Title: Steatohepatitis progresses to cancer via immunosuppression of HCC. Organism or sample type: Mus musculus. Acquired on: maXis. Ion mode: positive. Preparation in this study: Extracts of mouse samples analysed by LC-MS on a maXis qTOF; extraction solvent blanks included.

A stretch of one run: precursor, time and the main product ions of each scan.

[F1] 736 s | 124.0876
strong (30-100%) at m/z 124.088.
weak (0-10%) at m/z 106.073.

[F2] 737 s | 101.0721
strong (30-100%) at m/z 101.072.
weak (0-10%) at m/z 82.095 77.930.

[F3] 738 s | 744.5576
strong (30-100%) at m/z 603.536 744.564 604.538.
medium (10-30%) at m/z 184.075 605.544 342.308 741.556.
weak (0-10%) at m/z 267.263 186.073 402.469 121.102 308.291 255.094 742.406.

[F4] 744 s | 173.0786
strong (30-100%) at m/z 173.078 130.063.
weak (0-10%) at m/z 85.067 131.078.

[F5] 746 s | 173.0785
strong (30-100%) at m/z 173.079.
medium (10-30%) at m/z 130.061.
weak (0-10%) at m/z 133.927 84.046.

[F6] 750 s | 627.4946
strong (30-100%) at m/z 627.495 625.479.
medium (10-30%) at m/z 624.463 609.482.
weak (0-10%) at m/z 285.007 280.228 625.372 325.226 625.888 365.223 318.212 597.143 209.023 308.261.

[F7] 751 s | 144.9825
strong (30-100%) at m/z 121.967 144.981.
medium (10-30%) at m/z 131.963 104.048 123.963.
weak (0-10%) at m/z 99.040 103.050 118.066 114.966 119.975 124.071 120.972 117.956.

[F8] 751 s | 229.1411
strong (30-100%) at m/z 229.139.
medium (10-30%) at m/z 119.974 163.965 184.886.
weak (0-10%) at m/z 206.994 186.982 121.975 160.084 185.894 188.111 138.987 190.086 147.088 161.952.

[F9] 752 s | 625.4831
strong (30-100%) at m/z 625.479 623.455.
medium (10-30%) at m/z 316.205.
weak (0-10%) at m/z 348.261 609.494 346.242 514.424 607.470 608.470 289.100 329.245 623.259 123.041 231.075.

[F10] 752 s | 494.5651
strong (30-100%) at m/z 494.564.
weak (0-10%) at m/z 184.886 120.972 292.062 254.043 84.090 489.803 359.833 430.691 244.118 405.378 121.029 153.055 162.907.

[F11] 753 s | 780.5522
strong (30-100%) at m/z 184.073 780.561.
medium (10-30%) at m/z 146.983.
weak (0-10%) at m/z 721.474 597.482 185.076 637.548 778.580 575.499 598.482 500.315 736.041 576.521 722.475.

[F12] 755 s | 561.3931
strong (30-100%) at m/z 561.386 253.120 559.520 254.124 559.382.
medium (10-30%) at m/z 329.245 525.466 209.190.
weak (0-10%) at m/z 258.160 407.389 255.133 83.087 190.904 213.146.

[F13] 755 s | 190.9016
strong (30-100%) at m/z 125.071 149.929 175.998 151.105 185.975 107.059.
medium (10-30%) at m/z 95.078 150.102 123.976.

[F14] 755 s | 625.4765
strong (30-100%) at m/z 625.478.
medium (10-30%) at m/z 623.465.
weak (0-10%) at m/z 347.252 609.487 346.250 622.038 259.203 623.066 610.500 247.165 288.285 179.107 350.211 587.510.

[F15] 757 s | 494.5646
strong (30-100%) at m/z 494.565.
weak (0-10%) at m/z 90.981 242.286 113.065 159.117 149.134 155.014 448.240 478.216 351.110 453.493 169.065 478.328 457.284.

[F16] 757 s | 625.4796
strong (30-100%) at m/z 625.480.
medium (10-30%) at m/z 623.469.
weak (0-10%) at m/z 219.133 347.257 609.484 346.249 189.131 191.104 271.181 610.495 233.150 622.437 275.160 316.197.

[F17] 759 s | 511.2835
strong (30-100%) at m/z 142.939 508.544.
medium (10-30%) at m/z 511.282.
weak (0-10%) at m/z 256.268 509.553 509.224 509.512 188.934 509.359 508.397 508.945 283.063 507.426 170.983.

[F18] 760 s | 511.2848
strong (30-100%) at m/z 142.939 508.547 511.289.
medium (10-30%) at m/z 509.553 160.949.
weak (0-10%) at m/z 235.218 301.116 509.615 298.304 328.327 258.121 144.932 436.164 509.293.

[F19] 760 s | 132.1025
strong (30-100%) at m/z 132.101 86.099.
weak (0-10%) at m/z 111.022 98.009 87.101 100.014 109.022 106.009.

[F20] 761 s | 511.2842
strong (30-100%) at m/z 142.940 508.549 509.550 511.286.
medium (10-30%) at m/z 160.951 256.264.
weak (0-10%) at m/z 354.365 467.755 394.193 489.251 509.509 410.746 165.164 492.549.

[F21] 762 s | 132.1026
strong (30-100%) at m/z 132.102 86.100.
medium (10-30%) at m/z 111.022.
weak (0-10%) at m/z 109.021 106.015 116.974 87.096.

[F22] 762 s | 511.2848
strong (30-100%) at m/z 142.939.
medium (10-30%) at m/z 508.549 511.282 509.557.
weak (0-10%) at m/z 101.075 191.006 509.355 80.951 158.987 397.286 158.968 254.248 258.265 272.901.

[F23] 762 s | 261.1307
strong (30-100%) at m/z 261.128.
medium (10-30%) at m/z 238.151 179.094 202.133 225.045 231.874.
weak (0-10%) at m/z 246.060 164.109 119.955 221.963 237.897 192.880.

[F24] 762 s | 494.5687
strong (30-100%) at m/z 494.566.
weak (0-10%) at m/z 492.315 158.965 243.290 155.006 281.132 175.030 242.288 225.225 229.234 440.078 282.819 399.270 432.031.

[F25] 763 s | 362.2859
strong (30-100%) at m/z 106.066.
medium (10-30%) at m/z 360.367 210.091 132.985 312.214 228.959 214.983 226.956 355.829 235.106 324.798.
weak (0-10%) at m/z 344.198 362.289 305.244.

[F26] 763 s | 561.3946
strong (30-100%) at m/z 561.388 253.119.
medium (10-30%) at m/z 559.514 559.380 254.123.
weak (0-10%) at m/z 280.262 97.101 127.114 289.140 271.130 558.454 174.994 329.247 226.948.

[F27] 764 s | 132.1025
strong (30-100%) at m/z 132.103 86.097.
weak (0-10%) at m/z 121.968 112.020 115.961 88.005 120.025 87.090 121.026 108.012 114.053 106.016 87.102.

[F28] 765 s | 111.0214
strong (30-100%) at m/z 97.012 88.005 109.017.
medium (10-30%) at m/z 106.017 89.001 98.009.

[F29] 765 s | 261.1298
strong (30-100%) at m/z 261.131.
medium (10-30%) at m/z 231.030 190.098 255.907 218.157 239.872.
weak (0-10%) at m/z 243.877 143.063.

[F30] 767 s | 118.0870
strong (30-100%) at m/z 118.088.
medium (10-30%) at m/z 116.973.
weak (0-10%) at m/z 118.121 117.962 117.942.

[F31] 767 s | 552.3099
strong (30-100%) at m/z 142.939 511.281.
medium (10-30%) at m/z 550.630 144.941 512.277 529.297.
weak (0-10%) at m/z 464.518 549.544 514.969 190.901 511.229 537.380 223.154 528.490.

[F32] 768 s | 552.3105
strong (30-100%) at m/z 142.937 511.282.
medium (10-30%) at m/z 550.623 282.279 512.278.
weak (0-10%) at m/z 115.965 513.280 464.541 497.252 511.169 389.435 533.556 298.339 529.299.

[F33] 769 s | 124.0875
strong (30-100%) at m/z 124.087.
weak (0-10%) at m/z 114.987 82.068.

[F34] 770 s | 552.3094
strong (30-100%) at m/z 142.938 511.284 550.634.
medium (10-30%) at m/z 529.296 512.283 549.303.
weak (0-10%) at m/z 550.538 497.285 87.045 117.960 268.301 534.326 254.252 146.105.

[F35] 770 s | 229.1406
strong (30-100%) at m/z 229.140.
medium (10-30%) at m/z 181.971.
weak (0-10%) at m/z 163.969 170.094 186.102 200.895 148.086 148.066 116.897.

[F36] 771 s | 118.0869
strong (30-100%) at m/z 118.087.
weak (0-10%) at m/z 88.008.

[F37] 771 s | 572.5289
strong (30-100%) at m/z 572.524 282.279 253.121 554.518 300.288.
medium (10-30%) at m/z 283.278 164.919 264.266 252.267 536.507 270.278 547.408 318.313.
weak (0-10%) at m/z 555.515.

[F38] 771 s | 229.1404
strong (30-100%) at m/z 229.141.
medium (10-30%) at m/z 189.121.
weak (0-10%) at m/z 129.104 118.966 119.960 148.091 107.050 149.072 162.890 188.117 119.974.

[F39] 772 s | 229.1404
strong (30-100%) at m/z 229.141.
medium (10-30%) at m/z 119.977.
weak (0-10%) at m/z 127.971 200.111 145.962 212.118 148.084 186.977 182.110 184.890 189.110 128.960.

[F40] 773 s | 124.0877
strong (30-100%) at m/z 124.088.
weak (0-10%) at m/z 108.065 107.031.

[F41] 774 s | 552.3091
strong (30-100%) at m/z 142.940 511.283.
medium (10-30%) at m/z 550.639.
weak (0-10%) at m/z 254.292 519.346 511.204 529.285 512.293 549.443 124.093 513.295 202.174 284.284 530.300.

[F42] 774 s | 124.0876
strong (30-100%) at m/z 124.087.
weak (0-10%) at m/z 83.064 115.965.

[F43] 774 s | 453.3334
strong (30-100%) at m/z 453.333 187.036.
weak (0-10%) at m/z 188.039 299.259 299.303 205.038 262.140 187.165 334.810 305.162 405.162 230.247 410.329 407.893.

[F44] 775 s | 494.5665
strong (30-100%) at m/z 494.568.
weak (0-10%) at m/z 187.032 284.810 391.301 372.312 453.355 242.247 403.354 86.099 387.359 188.041 215.958 444.883 242.291.

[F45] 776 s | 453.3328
strong (30-100%) at m/z 453.335 187.037.
weak (0-10%) at m/z 284.817 205.047 385.753 438.651 188.940 413.831 188.037 336.797 111.042 184.893 115.961 393.008.

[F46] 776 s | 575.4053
strong (30-100%) at m/z 575.407 253.120.
medium (10-30%) at m/z 572.529 573.452 572.421 573.503 164.922.
weak (0-10%) at m/z 210.065 555.519 255.123 573.397 266.262 547.419 264.269.

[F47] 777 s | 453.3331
strong (30-100%) at m/z 453.333 187.037.
weak (0-10%) at m/z 205.042 97.105 113.100 184.218 450.372 212.930 230.238 324.975 398.203 441.751 284.806 239.149.

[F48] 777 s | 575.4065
strong (30-100%) at m/z 575.411 253.120.
medium (10-30%) at m/z 572.533 573.450 573.530.
weak (0-10%) at m/z 282.283 264.268 164.920 254.123 300.288 555.518 271.134 284.298 362.211.

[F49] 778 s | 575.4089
strong (30-100%) at m/z 575.406 253.120.
medium (10-30%) at m/z 572.521 573.542.
weak (0-10%) at m/z 573.443 254.110 572.430 164.916 353.223 573.341 235.135 370.347 511.284 158.203.

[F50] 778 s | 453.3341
strong (30-100%) at m/z 453.334 187.036.
weak (0-10%) at m/z 342.774 382.867 188.036 226.942 90.978 282.281 383.187 419.768 274.851 187.010 188.009 284.814.

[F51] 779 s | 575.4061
strong (30-100%) at m/z 575.410 253.120.
medium (10-30%) at m/z 343.256 255.133 164.921 554.507.
weak (0-10%) at m/z 254.119 573.530 572.439 572.534 157.111 195.042 555.528 270.277.

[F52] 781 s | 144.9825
strong (30-100%) at m/z 144.982 121.967.
medium (10-30%) at m/z 123.964.
weak (0-10%) at m/z 117.988 129.019 105.049 119.973 85.043 133.959 131.962.

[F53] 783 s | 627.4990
strong (30-100%) at m/z 627.496 625.477.
medium (10-30%) at m/z 625.550 612.505 190.897.
weak (0-10%) at m/z 115.092 197.084 355.071 611.505 210.137 223.061 331.258 195.099 370.223.

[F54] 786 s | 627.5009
strong (30-100%) at m/z 627.498 625.482.
weak (0-10%) at m/z 625.551 611.503 222.881 454.796 552.496 609.478 268.067 272.153 590.500 368.450 359.309 302.223.

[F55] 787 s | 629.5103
strong (30-100%) at m/z 627.493 629.510.
medium (10-30%) at m/z 627.432.
weak (0-10%) at m/z 611.508 609.481 217.158 370.365 536.683 346.245 626.475 224.834 609.521 420.180 457.767.

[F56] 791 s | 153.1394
strong (30-100%) at m/z 153.138.
weak (0-10%) at m/z 125.099.

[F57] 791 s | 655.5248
strong (30-100%) at m/z 655.523 653.513.
medium (10-30%) at m/z 637.526 106.051 326.279 413.303 652.511 653.424 95.088 251.235 308.256 357.277.
weak (0-10%) at m/z 275.169 395.284.

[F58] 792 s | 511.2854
strong (30-100%) at m/z 142.939.
medium (10-30%) at m/z 511.286 508.549 509.551.
weak (0-10%) at m/z 138.022 452.420 144.944 323.014 302.126 313.066 380.182 283.254 343.999 491.012.

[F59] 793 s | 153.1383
strong (30-100%) at m/z 153.137.
medium (10-30%) at m/z 125.105.
weak (0-10%) at m/z 124.087 106.049 112.052 136.099 133.974.

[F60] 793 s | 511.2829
strong (30-100%) at m/z 142.940.
medium (10-30%) at m/z 511.285 508.548 160.951.
weak (0-10%) at m/z 508.305 509.303 484.039 146.064 269.190 509.540 353.828 143.938 474.460 296.908.

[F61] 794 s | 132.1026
strong (30-100%) at m/z 86.098 132.102.
weak (0-10%) at m/z 121.969 115.967 110.015 98.004 97.010 107.014.

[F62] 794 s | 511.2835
strong (30-100%) at m/z 142.940.
medium (10-30%) at m/z 511.286 508.539.
weak (0-10%) at m/z 147.006 167.996 455.100 493.462 173.082 438.924 254.249 160.951 256.276 372.322 509.539.

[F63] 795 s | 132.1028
strong (30-100%) at m/z 132.103 86.098.
medium (10-30%) at m/z 121.967.
weak (0-10%) at m/z 88.008 116.973 111.022 109.020.

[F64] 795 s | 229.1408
strong (30-100%) at m/z 229.142.
medium (10-30%) at m/z 86.101 163.962 189.114 173.123.
weak (0-10%) at m/z 166.983 182.975 122.061.

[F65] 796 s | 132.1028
strong (30-100%) at m/z 132.103 86.098.
weak (0-10%) at m/z 108.997 100.018 121.063.

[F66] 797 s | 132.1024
strong (30-100%) at m/z 132.103 86.098.
weak (0-10%) at m/z 111.021 107.016 97.006 115.967.

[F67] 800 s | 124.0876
strong (30-100%) at m/z 124.088.
weak (0-10%) at m/z 107.064 101.947 80.050.

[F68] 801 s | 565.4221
strong (30-100%) at m/z 565.421.
medium (10-30%) at m/z 563.403 258.157 264.268 330.251 544.507.
weak (0-10%) at m/z 265.253 173.093 191.106 562.493 282.316 545.492 282.280 327.331.

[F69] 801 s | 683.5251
strong (30-100%) at m/z 683.526.
medium (10-30%) at m/z 681.498 142.938 629.445 680.498.
weak (0-10%) at m/z 545.428 338.351 264.262 587.508 679.544 513.235 659.998 127.028 681.389.

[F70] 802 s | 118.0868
strong (30-100%) at m/z 118.086.
medium (10-30%) at m/z 116.972 117.978.
weak (0-10%) at m/z 117.957.

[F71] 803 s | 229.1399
strong (30-100%) at m/z 229.141.
weak (0-10%) at m/z 131.056 145.953 189.112 204.989 121.996 190.871 131.968 119.973 173.161.

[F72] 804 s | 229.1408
strong (30-100%) at m/z 229.141.
medium (10-30%) at m/z 184.888 163.969 181.983.
weak (0-10%) at m/z 118.964 189.119 213.112 130.091 147.933 187.051.

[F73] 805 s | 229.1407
strong (30-100%) at m/z 229.143.
medium (10-30%) at m/z 184.890.
weak (0-10%) at m/z 186.983 146.073 153.138 211.087 168.076 178.093 212.169 90.977.

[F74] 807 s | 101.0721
strong (30-100%) at m/z 101.072.
medium (10-30%) at m/z 100.078.

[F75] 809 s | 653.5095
strong (30-100%) at m/z 653.507 651.509.
medium (10-30%) at m/z 346.247 650.467 226.868 651.164 264.843 271.280 204.105.
weak (0-10%) at m/z 610.991 514.835 273.184 240.261 179.112.

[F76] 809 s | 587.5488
strong (30-100%) at m/z 587.546.
medium (10-30%) at m/z 585.497.
weak (0-10%) at m/z 584.480 570.528 571.518 101.072 177.168 569.427 294.115 585.434 322.282 572.529 576.636 233.152.

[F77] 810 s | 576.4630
strong (30-100%) at m/z 164.916 175.043 573.441 573.398 559.492.
medium (10-30%) at m/z 173.077 145.095 124.007 132.078 147.116 252.079 311.224 505.886 529.479.

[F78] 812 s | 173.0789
strong (30-100%) at m/z 173.078.
medium (10-30%) at m/z 130.059.
weak (0-10%) at m/z 150.984 116.070 130.082 111.091.

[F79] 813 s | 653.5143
strong (30-100%) at m/z 653.512 651.489.
weak (0-10%) at m/z 650.470 587.446 346.245 651.943 609.473 80.954 608.399 649.467 343.911 349.219 352.798 262.154.

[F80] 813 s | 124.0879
strong (30-100%) at m/z 124.087.
medium (10-30%) at m/z 123.093 124.040.
weak (0-10%) at m/z 123.968 123.068 123.950.

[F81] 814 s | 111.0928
strong (30-100%) at m/z 97.011 109.021 111.091 106.014 101.017.

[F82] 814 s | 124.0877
strong (30-100%) at m/z 124.088.
weak (0-10%) at m/z 80.049 83.062.

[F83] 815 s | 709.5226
strong (30-100%) at m/z 709.525.
medium (10-30%) at m/z 707.444 101.051 101.078.
weak (0-10%) at m/z 309.301 707.488 299.260 615.946 257.189 312.006 592.526 707.560 249.177 300.885.

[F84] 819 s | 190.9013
strong (30-100%) at m/z 107.058 190.900 174.022 147.017 164.926 150.061.
medium (10-30%) at m/z 175.097.

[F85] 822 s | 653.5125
strong (30-100%) at m/z 653.519 651.496.
medium (10-30%) at m/z 651.453.
weak (0-10%) at m/z 610.431 589.458 367.734 151.081 344.226 261.144 636.417 482.446 275.173 283.312 287.168.

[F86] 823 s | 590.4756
strong (30-100%) at m/z 590.475 587.504.
medium (10-30%) at m/z 587.548 588.505.
weak (0-10%) at m/z 588.550 587.450 511.290 348.253 588.436 352.799 587.611 588.392 299.247 181.155.

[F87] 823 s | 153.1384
strong (30-100%) at m/z 153.136.
medium (10-30%) at m/z 126.063.

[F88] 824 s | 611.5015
strong (30-100%) at m/z 611.502 608.416 609.483.
medium (10-30%) at m/z 609.426 370.234 330.252 609.326.
weak (0-10%) at m/z 608.489 326.271 509.512 471.380 125.082 237.160 166.028.

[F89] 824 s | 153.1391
strong (30-100%) at m/z 153.139.
weak (0-10%) at m/z 136.085.

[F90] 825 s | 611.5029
strong (30-100%) at m/z 608.420 611.501 609.424 609.486.
medium (10-30%) at m/z 609.339 608.358 263.160.
weak (0-10%) at m/z 370.229 341.135 590.978 269.295 608.908 491.423 608.156.

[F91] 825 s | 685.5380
strong (30-100%) at m/z 685.539 683.523.
medium (10-30%) at m/z 631.472 101.071 263.161.
weak (0-10%) at m/z 545.416 682.530 586.440 682.487 682.644 445.384 286.197 678.955 142.946.
